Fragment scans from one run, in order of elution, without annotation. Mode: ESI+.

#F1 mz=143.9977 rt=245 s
79.0197 100% / 91.0716 94% / 98.9744 94% / 103.9578 88% / 121.9644 87% / 122.0193 87% / 125.0952 84% / 111.0372 81% / 97.0985 78% / 103.0460 70% / 125.9862 66% / 83.0205 64% / 91.0279 60% / 121.9864 58%.

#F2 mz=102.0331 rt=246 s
88.0234 100% / 79.0180 30% / 98.0274 29% / 84.9736 25% / 97.0281 24%.

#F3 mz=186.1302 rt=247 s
181.1230 100% / 176.0708 55% / 141.0915 54% / 169.1266 52% / 180.0151 51% / 116.9715 46% / 151.0490 46% / 173.0896 45% / 182.1203 40% / 161.9627 38% / 118.0749 37% / 163.1163 33% / 127.1044 23% / 183.0793 17% / 89.0398 8%.

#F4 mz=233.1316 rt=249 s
233.1346 100% / 172.1022 53% / 204.0926 40% / 119.0879 30% / 218.1058 28% / 173.0110 28% / 91.0507 27% / 163.0903 27% / 178.0788 25% / 203.0771 24% / 207.0483 23% / 216.0926 21% / 105.0678 21% / 197.1157 20% / 171.0112 18% / 215.0769 17% / 205.1021 15% / 219.2691 8%.

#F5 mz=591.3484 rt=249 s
278.1901 100% / 233.1292 33% / 279.1955 19% / 242.0820 15% / 129.0910 13% / 562.4929 13% / 218.1167 12% / 448.0204 11% / 499.1857 10% / 295.1475 10% / 381.0294 10% / 170.0818 10% / 589.3069 9% / 517.1779 9% / 199.9926 9% / 276.7285 8% / 280.2018 8% / 351.0982 8% / 518.8112 8% / 571.3679 8% / 588.3181 8% / 298.1160 8%.

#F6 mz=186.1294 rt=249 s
163.1114 100% / 127.0953 54% / 133.1037 51% / 86.1135 48% / 181.1225 45% / 169.1213 43% / 132.9730 39% / 143.9941 38% / 163.1462 37% / 97.0437 32%.

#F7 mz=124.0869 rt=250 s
124.0836 100% / 88.0204 70% / 111.9923 59% / 100.0313 54% / 97.0084 49% / 106.9549 40% / 97.0985 38% / 95.0816 24%.

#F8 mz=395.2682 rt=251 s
118.0856 100% / 95.0816 50% / 193.0895 50% / 119.0879 47% / 235.1299 45% / 323.0805 45% / 393.2089 45% / 95.0467 41% / 337.1737 41% / 374.1419 40% / 376.2019 38% / 340.1626 36% / 322.1879 35% / 195.1224 31% / 331.1776 31% / 357.2074 29% / 258.0368 28% / 351.8212 20%.

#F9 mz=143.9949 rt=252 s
121.9660 100% / 87.0421 59% / 103.9541 53% / 125.9545 43% / 100.9500 40% / 143.9966 32% / 120.0183 18% / 84.9589 9%.

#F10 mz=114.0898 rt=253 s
114.0914 100% / 102.5119 20% / 106.3801 16% / 103.5127 11%.

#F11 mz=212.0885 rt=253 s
130.0867 100% / 212.0864 78% / 131.0886 51% / 89.0604 45% / 159.0813 42% / 147.1144 37% / 96.0923 35% / 130.1026 34% / 140.1415 34% / 193.0509 34% / 152.9336 28% / 195.1169 22%.

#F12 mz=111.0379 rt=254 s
97.0295 100% / 88.0228 87% / 91.0260 83% / 99.0118 81% / 107.9461 75% / 96.0105 74% / 100.0333 30% / 98.9427 26%.

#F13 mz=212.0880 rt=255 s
212.0883 100% / 130.0920 91% / 127.0371 64% / 191.1030 52% / 171.1049 51% / 176.9317 48% / 111.0895 45% / 134.0204 44% / 151.9763 44% / 167.1391 42% / 172.9430 37% / 198.9257 36% / 193.0453 32% / 170.9619 29% / 140.9498 21%.

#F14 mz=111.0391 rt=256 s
99.0098 100% / 87.0023 71% / 97.0255 68% / 100.0274 67% / 109.0333 64% / 88.0242 47% / 83.0839 45% / 99.9499 29% / 79.0180 24% / 99.1070 19% / 111.0373 11%.

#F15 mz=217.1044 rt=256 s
99.0807 100% / 217.1026 57% / 191.9505 43% / 133.9883 41% / 174.1164 36% / 100.0473 32% / 161.0255 30% / 184.0220 27% / 155.0850 24% / 158.0750 20%.

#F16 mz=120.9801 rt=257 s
88.0204 100% / 97.0250 60% / 79.0144 55% / 102.9707 54% / 84.9571 49% / 111.0424 47% / 90.9673 18% / 91.0317 16%.

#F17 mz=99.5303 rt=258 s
97.0280 100% / 96.0105 35% / 88.0185 31%.

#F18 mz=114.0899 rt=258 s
114.0911 100% / 95.0274 14% / 104.0068 14%.

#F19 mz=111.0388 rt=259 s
97.0288 100% / 96.0085 68% / 109.0415 67% / 87.0035 66% / 88.0204 62% / 102.0294 55% / 92.9440 45% / 100.0313 38% / 93.1300 36% / 92.8751 7%.

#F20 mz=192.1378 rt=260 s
192.1357 100% / 153.9679 20% / 149.9545 17% / 187.1227 16% / 91.0526 15% / 178.9976 15% / 146.9794 15% / 120.0510 14% / 87.0402 13% / 100.0750 13% / 119.0496 12% / 172.9797 12% / 122.8640 8% / 119.1032 5%.

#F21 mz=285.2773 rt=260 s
285.2781 100% / 229.0097 48% / 131.1068 40% / 277.1389 39% / 89.0567 36% / 163.0676 35% / 225.0141 35% / 209.1102 34% / 257.1468 34% / 249.1824 33% / 268.0540 33% / 113.0916 32% / 227.0884 32% / 261.1052 30% / 249.9236 29% / 208.0049 29% / 213.1541 29% / 214.9603 27% / 283.1613 27% / 206.1968 25% / 126.0710 24% / 267.1500 5%.

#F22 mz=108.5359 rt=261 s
98.5119 100% / 87.0013 37% / 82.4401 36% / 88.5229 36% / 98.0175 34%.

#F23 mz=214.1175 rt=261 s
175.0304 100% / 154.9686 84% / 171.0607 81% / 146.9939 73% / 192.9405 73% / 91.0507 72% / 132.9021 69% / 195.1003 62% / 214.1189 55% / 156.9597 53%.

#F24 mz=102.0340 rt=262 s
88.0204 100% / 84.9553 52%.

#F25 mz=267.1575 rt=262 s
186.1152 100% / 267.1610 84% / 166.0974 58% / 163.1082 51% / 95.0856 46% / 162.1297 40% / 167.9446 38% / 209.1448 38% / 205.1164 36% / 213.0556 36% / 150.0709 34% / 163.0372 34% / 159.0362 32% / 244.9268 21% / 110.0924 5%.

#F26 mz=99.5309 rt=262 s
88.0216 100% / 97.0275 76% / 90.5260 59% / 99.5329 37% / 87.5064 25%.

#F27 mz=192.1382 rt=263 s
192.1349 100% / 133.0946 34% / 119.0479 33% / 174.9515 32% / 85.0689 31% / 176.0338 30% / 169.9601 29% / 131.0863 28% / 155.9700 28% / 161.0610 27% / 149.0109 26% / 179.0296 23% / 100.0751 21% / 143.9942 20% / 177.1222 19% / 107.9627 19% / 173.0869 18% / 130.0868 18% / 117.1457 9%.

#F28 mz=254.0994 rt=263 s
172.0953 100% / 254.0983 63% / 194.0811 50% / 173.1052 42% / 105.0678 40% / 125.8903 40% / 237.1799 39% / 191.1360 36% / 151.1516 35% / 90.9786 31% / 235.1270 31% / 232.0401 28% / 194.1047 27% / 229.0730 27% / 212.0093 26% / 231.9281 25% / 213.0004 10% / 243.9663 8%.

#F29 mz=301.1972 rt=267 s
301.1978 100% / 285.2758 10% / 115.0763 9% / 165.9742 9% / 137.1359 8% / 197.1129 8% / 282.1284 8% / 289.1096 7% / 176.8522 7% / 152.0816 6% / 107.0639 6% / 269.0605 6% / 213.0031 5% / 169.1238 5% / 231.1414 5% / 240.2357 5% / 259.0660 4% / 273.0961 2% / 223.0234 1%.

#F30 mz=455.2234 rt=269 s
455.2194 100% / 293.0813 35% / 177.0929 34% / 254.9706 32% / 314.9742 23% / 251.1221 21% / 225.1034 20% / 203.0515 19% / 194.0685 19% / 346.1465 18% / 453.3249 18% / 239.1185 17% / 283.1543 17% / 284.1353 17% / 310.9088 17% / 336.2870 17% / 240.1556 17% / 400.4198 17% / 452.8806 17% / 437.0261 17% / 376.9732 16% / 295.1507 16%.

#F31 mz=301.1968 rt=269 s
301.1982 100% / 208.0362 37% / 283.0707 31% / 85.1055 30% / 284.1923 28% / 233.0403 27% / 109.1037 25% / 285.2756 24% / 261.1531 23% / 179.0613 23% / 242.1498 22% / 235.8680 20% / 172.0447 18% / 231.1595 18% / 233.1404 16% / 283.1610 15%.

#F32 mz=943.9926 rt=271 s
944.0026 100% / 155.0974 26% / 833.6210 20% / 517.3049 19% / 647.7399 19% / 507.1055 19% / 870.0208 19% / 329.2416 18% / 618.1537 18% / 589.1289 18% / 863.3023 18% / 179.1147 17% / 268.1551 17% / 690.0120 17% / 202.9725 16% / 734.3366 16% / 757.0601 16% / 249.1229 16% / 374.9155 15% / 513.1050 15% / 850.1232 15% / 517.1757 15%.

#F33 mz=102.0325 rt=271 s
88.0242 100% / 102.0355 75% / 97.0288 59% / 79.0180 48%.

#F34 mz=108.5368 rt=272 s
96.0125 100% / 97.0281 81% / 106.0298 67% / 87.0032 55% / 98.9052 20%.

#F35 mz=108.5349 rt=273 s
107.0188 100% / 106.0319 92% / 90.9465 78% / 89.9690 38%.

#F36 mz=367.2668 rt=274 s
173.1507 100% / 177.1105 86% / 367.2709 73% / 223.1453 40% / 133.0871 36% / 273.2212 36% / 129.1260 35% / 288.2014 35% / 290.2400 33% / 117.0898 31% / 241.2014 30% / 256.9237 30% / 283.1740 30% / 327.1670 30% / 321.9062 29% / 130.0845 28% / 145.1032 28% / 89.0597 28% / 365.2325 28% / 287.9753 25% / 350.8861 25% / 134.0895 24%.

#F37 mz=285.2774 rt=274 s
285.2816 100% / 245.1321 44% / 241.1489 39% / 109.0955 36% / 267.2020 36% / 105.0637 35% / 127.0483 34% / 118.0900 32% / 224.9247 31% / 216.1161 30% / 226.2175 27% / 242.9272 24% / 157.0967 21% / 267.1273 20% / 264.1465 19%.

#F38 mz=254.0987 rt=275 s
172.0960 100% / 151.1442 38% / 197.1186 37% / 102.0877 32% / 165.0894 32% / 158.0274 31% / 239.1459 31% / 173.0976 30% / 230.0548 28% / 213.0148 25% / 195.9982 22% / 193.9718 21% / 236.9442 20% / 163.1615 17% / 194.0742 17% / 160.9799 16% / 213.9763 16% / 234.9563 16% / 97.1025 15% / 125.0174 15% / 212.0034 10% / 227.1213 5%.

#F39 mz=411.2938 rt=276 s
133.0846 100% / 89.0593 92% / 129.1264 80% / 242.8871 53% / 370.2075 51% / 173.1528 49% / 411.2904 47% / 409.2642 44% / 265.1653 44% / 270.8377 37% / 129.9735 36% / 368.2975 36% / 317.2545 35% / 328.1928 35% / 217.1824 34% / 250.1847 34% / 161.0204 32% / 293.8106 32% / 369.1602 32% / 161.1113 31% / 229.1905 31% / 281.0646 31%.

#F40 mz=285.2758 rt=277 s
285.2799 100% / 247.2439 55% / 265.0553 55% / 179.0669 49% / 211.0986 47% / 148.0250 42% / 270.1054 41% / 80.9470 39% / 215.2025 39% / 265.2528 36% / 261.0187 33% / 145.1201 18% / 238.1117 17% / 227.9582 10%.

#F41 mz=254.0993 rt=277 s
172.0951 100% / 254.1014 78% / 195.1351 73% / 100.0751 58% / 217.1931 55% / 249.9583 55% / 115.1085 54% / 213.0063 54% / 151.9691 53% / 137.0989 50% / 175.1488 46% / 192.1765 45% / 225.1187 43% / 232.9952 43% / 112.0724 39% / 237.2107 30% / 157.9876 27% / 231.0179 27% / 173.1001 22% / 156.1887 13%.

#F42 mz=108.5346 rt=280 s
98.5111 100% / 100.0293 62% / 97.4554 58% / 97.5104 51% / 97.5241 47% / 87.0013 43% / 99.2851 27% / 88.1025 21%.

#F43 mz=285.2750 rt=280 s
285.2731 100% / 117.0962 45% / 226.0591 42% / 257.1723 39% / 155.1369 37% / 184.1892 35% / 159.0788 34% / 163.1488 34% / 172.0762 34% / 266.2346 34% / 124.0347 33% / 93.0323 32% / 225.0112 31% / 193.1228 31% / 249.1543 31% / 150.9293 29% / 246.2258 27% / 158.9785 24% / 264.2208 21% / 149.1299 13% / 267.3288 5% / 236.7638 4%.

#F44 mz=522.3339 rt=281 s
507.4879 100% / 522.3354 78% / 404.4802 59% / 265.8422 53% / 414.9056 53% / 506.3447 53% / 519.3324 49% / 324.0534 47% / 124.0790 45% / 333.1959 45% / 353.0605 45% / 452.9404 44% / 309.1626 42% / 463.0786 42% / 515.8002 42% / 260.1617 40% / 489.3349 40% / 498.5245 38% / 498.9818 36% / 318.9278 35% / 465.1429 35% / 444.1495 34%.

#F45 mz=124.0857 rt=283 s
124.0860 100% / 97.0281 72% / 103.0380 33% / 104.0697 29% / 104.9986 24%.

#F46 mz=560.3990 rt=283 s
560.3996 100% / 543.3723 33% / 365.2823 30% / 545.3792 21% / 167.0674 21% / 469.8068 19% / 181.0570 19% / 176.8394 17% / 370.1847 17% / 309.1105 17% / 517.9069 16% / 328.2074 16% / 205.1479 16% / 516.2162 15% / 89.0568 15% / 177.1118 15% / 370.2230 15% / 544.3868 14% / 161.0231 14% / 305.2500 14% / 219.1723 13% / 353.1543 13%.

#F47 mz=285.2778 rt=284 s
240.2305 100% / 241.2330 44% / 125.0976 33% / 147.0453 32% / 244.9892 32% / 113.0596 31% / 79.0940 30% / 111.0813 28% / 149.9785 28% / 249.1231 27% / 249.2486 25% / 134.0644 23% / 227.0737 22% / 103.0805 22% / 250.0150 17% / 197.0016 16% / 248.3017 12% / 249.8013 5%.

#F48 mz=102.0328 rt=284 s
88.0225 100% / 97.0399 82% / 79.0163 79% / 84.9572 71% / 97.0271 42%.

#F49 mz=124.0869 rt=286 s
124.0869 100% / 109.0355 80% / 100.0295 79% / 113.0321 74% / 81.0132 68% / 102.0798 51% / 105.0292 49%.

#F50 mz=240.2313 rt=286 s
240.2303 100% / 230.1394 35% / 208.0853 27% / 194.1021 25% / 223.1164 24% / 183.1763 21% / 218.0846 19% / 195.1671 18% / 141.0349 12% / 127.8698 9% / 180.0712 9%.

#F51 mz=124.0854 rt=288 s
124.0873 100% / 83.0247 51% / 100.0294 50% / 104.9986 43% / 88.0260 35% / 106.0625 32% / 82.0200 18% / 91.1266 14%.

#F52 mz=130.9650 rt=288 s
88.0951 100% / 97.0261 99% / 87.0013 93% / 86.0970 84% / 111.0247 83% / 113.9605 81% / 129.1498 79% / 109.1495 56% / 110.1216 39%.

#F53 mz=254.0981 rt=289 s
254.1017 100% / 172.0947 87% / 136.9569 79% / 252.1316 79% / 239.1475 78% / 250.0494 65% / 111.1001 63% / 201.9316 62% / 178.9977 53% / 197.0238 49% / 173.1026 46% / 212.0962 40% / 195.0948 17%.

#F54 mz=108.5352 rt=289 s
97.0281 100% / 98.0116 62% / 86.9985 57% / 86.0048 54% / 96.0047 44% / 99.9359 43% / 97.9939 13%.

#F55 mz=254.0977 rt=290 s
254.0949 100% / 172.0959 54% / 105.0719 48% / 93.0649 46% / 137.1315 44% / 204.0928 44% / 212.0094 44% / 173.1000 41% / 230.9846 40% / 237.1494 37% / 163.1159 35% / 133.0832 32% / 99.0417 31% / 237.9123 29% / 195.0809 24% / 145.0961 17% / 231.0208 14% / 172.1936 7%.

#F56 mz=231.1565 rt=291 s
139.1099 100% / 231.1581 93% / 121.0982 52% / 172.0919 49% / 125.0930 48% / 130.0823 44% / 207.1486 42% / 209.9505 39% / 215.0858 39% / 101.0040 38% / 129.0888 37% / 197.1506 36% / 95.0836 35% / 195.9983 35% / 213.1484 32% / 119.1119 23% / 159.1892 19% / 172.1963 8%.

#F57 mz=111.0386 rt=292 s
99.0133 100% / 88.0252 64% / 100.0274 64% / 82.0218 63% / 108.0144 55% / 79.0162 49% / 104.9762 48% / 84.0489 46% / 87.0041 44% / 97.0398 40% / 101.0040 24% / 78.0016 22% / 97.0124 5%.

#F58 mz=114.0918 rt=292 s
114.0896 100% / 104.0068 17% / 97.8719 15% / 83.0366 13% / 90.9787 12%.

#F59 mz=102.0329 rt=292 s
88.0218 100% / 79.0158 29% / 97.0300 29% / 100.0333 24% / 98.0274 20% / 89.9557 5%.

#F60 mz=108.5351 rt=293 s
96.0086 100% / 87.0050 60% / 88.0223 57% / 98.0178 57% / 90.9483 19% / 98.9329 16%.

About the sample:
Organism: Homo sapiens
Mass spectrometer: maXis
Sample: material: skin swab, Foot; time: week 0; treatment: personal products before study; clinical group: healthy; method: C18 positive ESI, maXis Q-TOF
Dataset: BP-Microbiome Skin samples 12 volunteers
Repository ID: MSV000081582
